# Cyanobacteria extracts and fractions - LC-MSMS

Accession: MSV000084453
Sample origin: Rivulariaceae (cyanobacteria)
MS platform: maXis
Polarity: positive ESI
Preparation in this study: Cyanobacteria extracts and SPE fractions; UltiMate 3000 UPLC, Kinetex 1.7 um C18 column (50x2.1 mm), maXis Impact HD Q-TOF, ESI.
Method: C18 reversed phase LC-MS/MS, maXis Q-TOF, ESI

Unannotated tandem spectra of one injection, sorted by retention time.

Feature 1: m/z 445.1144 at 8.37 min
m/z 359.0193 = 1000 | 149.0199 = 665 | 225.0250 = 653 | 167.0325 = 578 | 341.0081 = 473 | 360.0195 = 379 | 73.0106 = 329 | 147.0401 = 313 | 342.9889 = 306 | 324.9756 = 238 | 361.0164 = 195 | 342.0089 = 152 | 226.0256 = 146 | 207.0135 = 144 | 91.0243 = 118 | 150.0207 = 103 | 299.0500 = 101 | 343.9881 = 90 | 223.0460 = 81 | 227.0200 = 75 | 284.9966 = 66 | 325.9769 = 65 | 168.0321 = 60 | 239.0795 = 51 | 169.0292 = 49 | 281.0374 = 45 | 151.0166 = 45 | 266.9839 = 41 | 344.9886 = 40 | 208.0139 = 37 | 326.9731 = 36 | 362.0188 = 29 | 221.0665 = 29 | 148.0411 = 27 | 224.0456 = 25 | 300.0484 = 24.

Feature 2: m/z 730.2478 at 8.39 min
m/z 355.0597 = 1000 | 467.0984 = 783 | 359.0201 = 618 | 299.0503 = 582 | 541.1206 = 541 | 429.0825 = 533 | 371.0910 = 488 | 356.0601 = 476 | 223.0464 = 470 | 285.0238 = 357 | 360.0191 = 311 | 357.0575 = 309 | 225.0242 = 272 | 468.0957 = 254 | 284.9972 = 240 | 542.1185 = 212 | 341.0061 = 197 | 430.0820 = 192 | 239.0791 = 177 | 469.0948 = 176 | 149.0186 = 174 | 543.1159 = 167 | 342.0070 = 154 | 297.0675 = 147 | 300.0484 = 143 | 431.0829 = 125 | 224.0447 = 124 | 281.0371 = 120 | 167.0328 = 113 | 285.9984 = 108 | 286.0231 = 108 | 361.0203 = 106 | 372.0932 = 105 | 445.1145 = 94 | 73.0114 = 87 | 373.0883 = 85.

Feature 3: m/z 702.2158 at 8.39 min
m/z 355.0605 = 1000 | 299.0492 = 492 | 223.0459 = 444 | 359.0191 = 434 | 356.0608 = 362 | 284.9962 = 317 | 429.0826 = 225 | 371.0928 = 218 | 357.0580 = 197 | 225.0256 = 177 | 281.0377 = 169 | 341.0076 = 162 | 360.0196 = 150 | 300.0496 = 133 | 266.9847 = 111 | 297.0697 = 110 | 430.0830 = 91 | 372.0938 = 88 | 361.0173 = 88 | 149.0194 = 87 | 285.9975 = 85 | 224.0464 = 83 | 167.0321 = 81 | 73.0103 = 75 | 431.0804 = 65 | 301.0477 = 65 | 445.1144 = 60 | 373.0817 = 50 | 342.0089 = 48 | 286.9942 = 40 | 282.0377 = 39 | 303.0086 = 37 | 226.0265 = 37 | 343.0023 = 36 | 207.0142 = 36 | 358.0583 = 33.

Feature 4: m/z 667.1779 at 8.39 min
m/z 359.0190 = 1000 | 341.0078 = 342 | 360.0198 = 333 | 355.0606 = 301 | 225.0251 = 286 | 239.0784 = 286 | 429.0828 = 239 | 284.9965 = 229 | 167.0326 = 203 | 149.0194 = 190 | 361.0184 = 182 | 299.0488 = 169 | 221.0658 = 142 | 73.0108 = 124 | 342.0092 = 123 | 356.0614 = 102 | 147.0408 = 86 | 430.0841 = 84 | 343.0013 = 76 | 207.0132 = 75 | 266.9843 = 70 | 357.0581 = 66 | 431.0807 = 59 | 240.0784 = 58 | 226.0245 = 55 | 418.9895 = 54 | 281.0373 = 51 | 285.9979 = 47 | 300.0490 = 44 | 400.9775 = 39 | 362.0180 = 39 | 324.9752 = 38 | 91.0240 = 38 | 419.9871 = 37 | 227.0186 = 35 | 301.0462 = 30.

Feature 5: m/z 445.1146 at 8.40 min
m/z 359.0193 = 1000 | 149.0196 = 583 | 225.0245 = 543 | 167.0330 = 529 | 341.0067 = 451 | 360.0219 = 356 | 147.0387 = 348 | 73.0100 = 286 | 342.9872 = 268 | 324.9745 = 199 | 361.0147 = 171 | 342.0086 = 161 | 226.0238 = 148 | 150.0216 = 131 | 207.0109 = 128 | 168.0328 = 126 | 284.9999 = 118 | 227.0063 = 107 | 299.0458 = 100 | 325.9744 = 94 | 91.0232 = 89 | 344.9824 = 80 | 208.0140 = 78 | 343.9890 = 75 | 443.3248 = 73 | 74.0136 = 71 | 184.8687 = 71 | 285.9903 = 59 | 326.9712 = 55 | 281.0333 = 48 | 224.0430 = 47 | 223.0464 = 43 | 151.0177 = 41 | 266.9851 = 39 | 221.0676 = 36 | 355.0584 = 30.

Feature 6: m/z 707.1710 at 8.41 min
m/z 707.1711 = 1000 | 357.0591 = 51 | 355.0612 = 41 | 356.0610 = 31 | 299.0493 = 26 | 223.0453 = 25 | 301.0462 = 23 | 361.0180 = 23 | 300.0502 = 18 | 359.0192 = 17 | 358.0589 = 15 | 284.9969 = 15 | 431.0811 = 14 | 360.0190 = 14 | 373.0911 = 12 | 224.0463 = 11 | 281.0378 = 10 | 225.0314 = 10 | 286.9937 = 10 | 371.0925 = 9 | 285.9970 = 9 | 362.0190 = 8 | 359.0560 = 8 | 429.0834 = 7 | 283.0360 = 7 | 372.0927 = 6 | 341.0086 = 6 | 226.0263 = 6 | 167.0319 = 6 | 227.0241 = 6 | 343.0089 = 6 | 266.9799 = 5 | 268.9816 = 5 | 432.0826 = 5 | 430.0842 = 5.

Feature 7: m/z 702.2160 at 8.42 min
m/z 355.0603 = 1000 | 299.0487 = 436 | 223.0457 = 378 | 359.0190 = 352 | 356.0604 = 337 | 371.0926 = 248 | 284.9959 = 228 | 429.0809 = 201 | 357.0591 = 174 | 225.0259 = 159 | 281.0366 = 141 | 341.0078 = 123 | 300.0493 = 117 | 360.0177 = 112 | 430.0844 = 100 | 297.0689 = 92 | 361.0181 = 91 | 372.0934 = 89 | 224.0458 = 84 | 149.0188 = 73 | 167.0324 = 68 | 266.9848 = 65 | 445.1155 = 61 | 285.9961 = 61 | 301.0472 = 60 | 342.0079 = 55 | 373.0795 = 55 | 73.0108 = 53 | 431.0816 = 51 | 343.0065 = 42 | 446.1162 = 40 | 358.0592 = 36 | 239.0802 = 34 | 286.9931 = 34 | 207.0132 = 33 | 303.0049 = 32.

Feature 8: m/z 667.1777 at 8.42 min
m/z 359.0190 = 1000 | 341.0077 = 365 | 360.0183 = 319 | 225.0250 = 266 | 239.0788 = 264 | 429.0824 = 229 | 355.0609 = 228 | 299.0478 = 199 | 284.9959 = 185 | 361.0172 = 176 | 149.0196 = 168 | 167.0322 = 153 | 221.0662 = 126 | 342.0091 = 111 | 356.0625 = 109 | 73.0106 = 99 | 147.0400 = 90 | 418.9883 = 88 | 430.0846 = 73 | 342.9995 = 68 | 266.9846 = 64 | 300.0488 = 64 | 281.0392 = 60 | 431.0838 = 59 | 207.0146 = 54 | 240.0800 = 53 | 226.0238 = 53 | 400.9774 = 52 | 648.6305 = 51 | 222.0672 = 50 | 362.0177 = 47 | 285.9968 = 43 | 262.2363 = 41 | 91.0239 = 40 | 150.0207 = 39 | 357.0609 = 39.

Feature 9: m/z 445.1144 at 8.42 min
m/z 359.0191 = 1000 | 149.0188 = 628 | 341.0080 = 550 | 167.0313 = 534 | 225.0252 = 508 | 73.0114 = 286 | 226.0256 = 249 | 361.0123 = 243 | 324.9752 = 232 | 207.0130 = 229 | 147.0401 = 215 | 360.0183 = 181 | 342.9882 = 173 | 342.0030 = 158 | 223.0442 = 141 | 325.9747 = 135 | 184.8681 = 130 | 284.9921 = 110 | 344.9967 = 102 | 91.0235 = 96 | 281.0360 = 92 | 227.0165 = 76 | 80.9121 = 75 | 283.0320 = 73 | 150.0152 = 70 | 355.0588 = 67 | 299.0448 = 67 | 429.0772 = 61 | 239.0783 = 59 | 202.8856 = 55 | 443.3228 = 55.

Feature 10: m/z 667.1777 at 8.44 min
m/z 359.0185 = 1000 | 341.0073 = 374 | 360.0199 = 321 | 239.0784 = 278 | 355.0601 = 265 | 284.9963 = 254 | 225.0244 = 232 | 429.0827 = 229 | 149.0196 = 227 | 299.0481 = 180 | 361.0169 = 171 | 167.0324 = 160 | 221.0669 = 149 | 73.0106 = 123 | 430.0836 = 119 | 342.0072 = 117 | 147.0407 = 95 | 262.2376 = 94 | 342.9879 = 85 | 356.0600 = 80 | 648.6312 = 77 | 226.0241 = 69 | 400.9776 = 68 | 266.9853 = 65 | 281.0372 = 61 | 300.0493 = 57 | 240.0804 = 57 | 207.0130 = 51 | 431.0799 = 48 | 222.0683 = 47 | 298.2628 = 46 | 285.9982 = 41 | 280.2497 = 39 | 282.0384 = 38 | 303.0066 = 37 | 357.0554 = 37.

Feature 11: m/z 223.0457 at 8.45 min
m/z 208.9936 = 1000 | 190.9796 = 921 | 207.0127 = 629 | 196.9562 = 223 | 210.9930 = 200 | 116.9414 = 197 | 189.0018 = 193 | 191.9817 = 171 | 194.9792 = 139 | 91.0188 = 134 | 169.0175 = 118.

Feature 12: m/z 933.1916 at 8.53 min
m/z 933.1914 = 1000 | 931.2272 = 410 | 930.2276 = 363 | 929.2315 = 189 | 707.1693 = 81 | 602.5889 = 60 | 360.0253 = 48 | 357.0564 = 45 | 430.0850 = 44 | 733.6503 = 44 | 819.5910 = 43 | 262.2377 = 41 | 768.6875 = 39 | 930.7344 = 39 | 930.1195 = 36 | 709.1769 = 35 | 373.0874 = 35 | 359.0359 = 32 | 708.1700 = 32 | 594.5401 = 31.

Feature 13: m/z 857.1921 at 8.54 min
m/z 857.1913 = 1000 | 855.2139 = 113 | 718.6358 = 52 | 355.0617 = 47 | 190.8802 = 38 | 855.5016 = 35 | 356.0598 = 34 | 357.0578 = 28 | 719.6381 = 27 | 300.0444 = 27 | 299.0458 = 26 | 632.5239 = 22 | 313.2610 = 22 | 631.5238 = 21 | 688.6284 = 20 | 855.5860 = 20 | 281.0354 = 19 | 780.5894 = 19 | 678.6058 = 18 | 358.0584 = 17 | 184.8648 = 16 | 359.0188 = 16 | 732.6602 = 15 | 853.5117 = 15 | 854.6016 = 15 | 692.6125 = 15 | 149.0209 = 15 | 429.0832 = 15 | 756.6910 = 15 | 693.6052 = 15 | 691.5031 = 14 | 223.0487 = 13 | 721.1813 = 13 | 524.8185 = 13 | 352.7922 = 12 | 342.7638 = 12.

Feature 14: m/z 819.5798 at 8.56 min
m/z 142.9132 = 1000 | 699.6296 = 663 | 819.5782 = 527 | 700.6282 = 415 | 817.5899 = 158 | 701.6308 = 133 | 591.4943 = 121 | 817.5266 = 108 | 355.0568 = 86 | 356.0612 = 76 | 144.9054 = 63 | 299.0453 = 57 | 239.0796 = 56 | 415.0260 = 50 | 281.0362 = 46 | 817.4645 = 44 | 359.0171 = 43 | 677.6271 = 42 | 816.5548 = 42 | 759.5578 = 42 | 592.5018 = 41 | 362.0193 = 39 | 685.6745 = 38 | 817.6943 = 36 | 697.6202 = 35 | 648.4481 = 35 | 431.0880 = 34 | 639.5973 = 33 | 429.0816 = 33.

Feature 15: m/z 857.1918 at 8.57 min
m/z 857.1904 = 1000 | 855.2165 = 63 | 356.0596 = 44 | 718.6324 = 30 | 357.0571 = 30 | 854.6158 = 29 | 299.0489 = 28 | 142.9124 = 25 | 732.6569 = 24 | 355.0597 = 23 | 359.0207 = 22 | 688.6361 = 21 | 853.5098 = 20 | 631.5189 = 20 | 721.1848 = 20 | 855.6381 = 18 | 431.0829 = 18 | 632.5474 = 18 | 854.5377 = 16 | 301.0418 = 16 | 854.4910 = 16 | 689.6219 = 15 | 374.0818 = 14 | 313.2576 = 14 | 298.0709 = 14 | 361.0154 = 14 | 722.1829 = 14 | 854.7911 = 13 | 853.5609 = 13 | 80.9150 = 12 | 117.0598 = 11 | 284.9943 = 11 | 853.7070 = 11 | 223.0475 = 11 | 719.6360 = 11 | 73.0089 = 11.

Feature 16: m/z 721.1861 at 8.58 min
m/z 721.1849 = 1000 | 142.9113 = 81 | 718.6362 = 59 | 719.6290 = 44 | 357.0665 = 34 | 356.0588 = 32 | 355.0582 = 31 | 314.0667 = 30 | 371.0754 = 30 | 223.0498 = 29 | 387.1060 = 23 | 374.0465 = 21 | 361.0182 = 20 | 717.5197 = 20 | 184.8701 = 18 | 719.5444 = 18 | 372.0706 = 18 | 329.2319 = 18 | 237.0605 = 17 | 225.0258 = 16 | 227.0467 = 16 | 385.1119 = 16 | 443.0931 = 15 | 313.0598 = 15 | 719.4613 = 15 | 284.9964 = 14 | 718.5298 = 14 | 190.8754 = 14 | 160.9239 = 14 | 239.0530 = 13 | 369.2318 = 13 | 468.2348 = 12 | 719.1646 = 12 | 369.0772 = 12 | 370.0763 = 12 | 429.0735 = 12.

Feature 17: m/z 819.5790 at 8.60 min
m/z 142.9127 = 1000 | 699.6280 = 635 | 819.5847 = 504 | 700.6314 = 340 | 817.5966 = 155 | 701.6405 = 99 | 816.7011 = 73 | 144.9086 = 71 | 356.0598 = 63 | 355.0580 = 62 | 239.0780 = 57 | 353.2584 = 45 | 429.0837 = 45 | 816.5729 = 44 | 816.0623 = 41 | 299.0486 = 39 | 167.0306 = 39 | 359.0245 = 39 | 676.6139 = 39 | 225.0270 = 38 | 160.9297 = 38 | 400.9705 = 35 | 639.6011 = 33 | 404.7328 = 29 | 373.0757 = 28 | 661.4539 = 28 | 591.5014 = 28 | 648.5078 = 28.

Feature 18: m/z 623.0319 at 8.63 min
m/z 623.0317 = 1000 | 540.0037 = 947 | 477.9849 = 339 | 558.0148 = 305 | 393.9633 = 212 | 455.9831 = 187 | 475.9892 = 178 | 541.0048 = 149 | 413.9693 = 116 | 415.9666 = 111 | 331.9431 = 89 | 457.9788 = 68 | 351.9503 = 67 | 289.9297 = 50 | 373.9554 = 49 | 478.9861 = 46 | 290.9136 = 43.

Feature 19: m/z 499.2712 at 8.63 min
m/z 499.2712 = 1000 | 184.8694 = 102 | 284.7986 = 51 | 497.4727 = 46 | 185.8647 = 40 | 496.4802 = 29 | 162.8834 = 27 | 497.3048 = 25 | 497.3853 = 25.

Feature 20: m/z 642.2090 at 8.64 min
m/z 355.0600 = 1000 | 237.0626 = 645 | 299.0490 = 371 | 356.0605 = 309 | 223.0455 = 232 | 284.9962 = 229 | 359.0200 = 196 | 357.0596 = 167 | 371.0924 = 149 | 238.0635 = 123 | 225.0258 = 112 | 281.0373 = 111 | 300.0493 = 103 | 266.9840 = 98 | 360.0201 = 92 | 239.0642 = 66 | 341.0060 = 60 | 297.0700 = 60 | 429.0810 = 57 | 372.0934 = 54 | 285.9977 = 53 | 73.0100 = 53 | 430.0820 = 43 | 373.0775 = 43 | 301.0458 = 41 | 149.0178 = 38 | 167.0315 = 36 | 361.0190 = 36 | 286.9920 = 35 | 224.0458 = 33 | 207.0148 = 33 | 358.0584 = 30 | 221.0643 = 30 | 226.0258 = 30 | 303.0068 = 29 | 640.4406 = 28.

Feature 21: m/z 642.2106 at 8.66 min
m/z 355.0606 = 1000 | 237.0623 = 733 | 299.0486 = 430 | 356.0609 = 358 | 284.9966 = 320 | 359.0198 = 221 | 223.0453 = 220 | 357.0583 = 172 | 281.0372 = 167 | 371.0921 = 164 | 238.0638 = 149 | 225.0252 = 137 | 266.9844 = 118 | 300.0495 = 117 | 429.0835 = 109 | 341.0076 = 86 | 285.9966 = 76 | 360.0196 = 69 | 372.0924 = 69 | 239.0709 = 66 | 297.0699 = 56 | 301.0474 = 54 | 149.0194 = 52 | 373.0793 = 52 | 224.0468 = 47 | 430.0809 = 46 | 282.0389 = 46 | 73.0108 = 43 | 167.0317 = 43 | 358.0573 = 38 | 286.9948 = 35 | 147.0392 = 33 | 361.0158 = 33 | 303.0083 = 30 | 342.0049 = 27 | 221.0674 = 25.

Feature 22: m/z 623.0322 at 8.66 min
m/z 623.0314 = 1000 | 540.0036 = 848 | 477.9856 = 347 | 558.0159 = 285 | 393.9625 = 191 | 475.9883 = 185 | 455.9826 = 167 | 415.9659 = 119 | 413.9700 = 114 | 331.9433 = 102 | 541.0085 = 100 | 289.9297 = 59 | 478.9854 = 59 | 351.9510 = 55 | 620.1191 = 41 | 457.9763 = 41.

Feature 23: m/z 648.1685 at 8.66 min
m/z 648.1669 = 1000 | 357.0587 = 87 | 358.0592 = 81 | 237.0631 = 64 | 356.0617 = 55 | 238.0635 = 53 | 239.0603 = 51 | 301.0478 = 39 | 359.0563 = 31 | 355.0589 = 26 | 299.0496 = 26 | 361.0181 = 25 | 286.9944 = 24 | 225.0424 = 24 | 300.0495 = 24 | 360.0207 = 23 | 284.9951 = 23 | 268.9849 = 21 | 302.0483 = 18 | 240.0650 = 18 | 374.0898 = 16 | 281.0395 = 15 | 283.0358 = 14 | 223.0459 = 14 | 287.9957 = 14 | 285.9953 = 13 | 373.0899 = 13 | 226.0382 = 11 | 372.0941 = 10 | 227.0217 = 10 | 432.0835 = 10 | 284.0323 = 9 | 73.0107 = 9 | 362.0135 = 9 | 282.0381 = 9 | 224.0488 = 8.

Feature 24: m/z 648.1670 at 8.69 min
m/z 648.1668 = 1000 | 357.0612 = 144 | 358.0551 = 68 | 237.0616 = 66 | 238.0624 = 63 | 262.2389 = 60 | 239.0639 = 44 | 356.0598 = 43 | 280.2517 = 41 | 264.2522 = 40 | 355.0589 = 39 | 285.9969 = 38 | 286.9944 = 36 | 359.0498 = 36 | 240.0651 = 33 | 282.2659 = 31 | 301.0471 = 29 | 646.4488 = 28 | 223.0452 = 27 | 645.4648 = 26 | 645.5023 = 26 | 225.0425 = 26 | 287.9910 = 24 | 299.0499 = 24 | 302.0488 = 22 | 184.8651 = 22 | 268.9776 = 21 | 263.2405 = 21 | 305.0159 = 21 | 147.0878 = 21 | 361.0159 = 20 | 225.0245 = 20 | 73.0114 = 20 | 282.0392 = 20 | 372.0902 = 18 | 224.0401 = 18.

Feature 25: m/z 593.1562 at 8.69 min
m/z 355.0595 = 1000 | 284.9944 = 743 | 299.0512 = 652 | 239.0784 = 438 | 356.0611 = 423 | 266.9818 = 286 | 285.9963 = 282 | 281.0363 = 257 | 418.9883 = 235 | 300.0526 = 211 | 357.0600 = 204 | 344.9655 = 175 | 400.9757 = 156 | 286.9941 = 144 | 221.0671 = 141 | 149.0210 = 138 | 310.2941 = 133 | 267.9795 = 126 | 240.0772 = 120 | 73.0098 = 112 | 147.0403 = 108 | 301.0473 = 108 | 326.9574 = 104 | 284.8027 = 100 | 339.1830 = 96 | 282.0364 = 86 | 222.0687 = 83 | 223.0443 = 79 | 309.3181 = 74 | 537.3101 = 72 | 402.9775 = 70 | 590.4224 = 70 | 207.0151 = 69 | 167.0298 = 67 | 420.9911 = 67 | 241.0753 = 64.

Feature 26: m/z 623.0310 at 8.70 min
m/z 623.0320 = 1000 | 540.0026 = 753 | 477.9838 = 277 | 558.0144 = 252 | 475.9893 = 171 | 393.9617 = 165 | 455.9825 = 138 | 413.9705 = 117 | 415.9660 = 103 | 541.0071 = 80 | 331.9422 = 80 | 351.9504 = 52 | 457.9798 = 50 | 289.9296 = 42 | 353.9451 = 41 | 559.0167 = 39 | 287.9314 = 37.

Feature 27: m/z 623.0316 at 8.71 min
m/z 623.0320 = 1000 | 540.0035 = 931 | 477.9847 = 338 | 558.0153 = 294 | 475.9894 = 217 | 393.9636 = 201 | 455.9828 = 181 | 413.9708 = 133 | 415.9672 = 126 | 331.9435 = 102 | 541.0078 = 88 | 351.9493 = 78 | 289.9293 = 68 | 395.9592 = 54 | 457.9779 = 52 | 290.9172 = 45 | 333.9379 = 45 | 311.9357 = 44 | 353.9486 = 44 | 478.9844 = 43 | 269.9239 = 41 | 291.9269 = 40.

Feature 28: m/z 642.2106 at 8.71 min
m/z 355.0600 = 1000 | 237.0625 = 837 | 284.9982 = 393 | 299.0491 = 364 | 356.0600 = 319 | 223.0449 = 262 | 359.0200 = 214 | 238.0671 = 203 | 357.0578 = 179 | 285.9963 = 174 | 371.0937 = 162 | 341.0060 = 145 | 225.0279 = 137 | 281.0349 = 123 | 640.4368 = 120 | 262.2327 = 107 | 342.0065 = 96 | 264.2508 = 95 | 284.8019 = 91 | 266.9861 = 88 | 301.0417 = 87 | 207.0134 = 84 | 297.0690 = 81 | 226.0303 = 80 | 360.0191 = 80 | 200.9305 = 73 | 429.0840 = 73 | 149.0162 = 69 | 239.0593 = 63 | 240.0793 = 63 | 282.0400 = 63 | 163.0379 = 61 | 358.0615 = 61 | 372.0941 = 61 | 123.0900 = 58 | 184.8655 = 57.

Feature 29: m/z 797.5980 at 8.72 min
m/z 699.6281 = 1000 | 700.6338 = 569 | 717.6427 = 135 | 701.6324 = 123 | 718.6392 = 97 | 732.6483 = 50 | 726.6367 = 48 | 639.5974 = 47 | 795.5590 = 38 | 702.6392 = 37 | 656.5800 = 27 | 719.6436 = 27 | 657.6197 = 22 | 117.0673 = 21 | 284.8019 = 21 | 496.3305 = 21 | 554.8711 = 21 | 733.6483 = 20.

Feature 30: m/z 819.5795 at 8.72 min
m/z 142.9124 = 1000 | 699.6290 = 547 | 819.5823 = 507 | 700.6349 = 275 | 817.5872 = 221 | 701.6321 = 102 | 355.0583 = 67 | 160.9262 = 54 | 357.0581 = 45 | 676.6241 = 44 | 431.0898 = 34 | 592.4986 = 34 | 748.5137 = 33 | 356.0634 = 32 | 158.9394 = 30 | 300.0518 = 30 | 284.9907 = 29 | 353.2524 = 28 | 594.9333 = 26 | 816.0885 = 26 | 121.0716 = 26 | 144.9104 = 25 | 187.0918 = 25 | 216.9013 = 25 | 817.5016 = 24 | 621.3785 = 23 | 815.8899 = 23 | 591.4841 = 23 | 285.9948 = 22 | 347.1869 = 22 | 301.0460 = 21 | 817.1772 = 21 | 817.7181 = 21 | 82.9122 = 21.
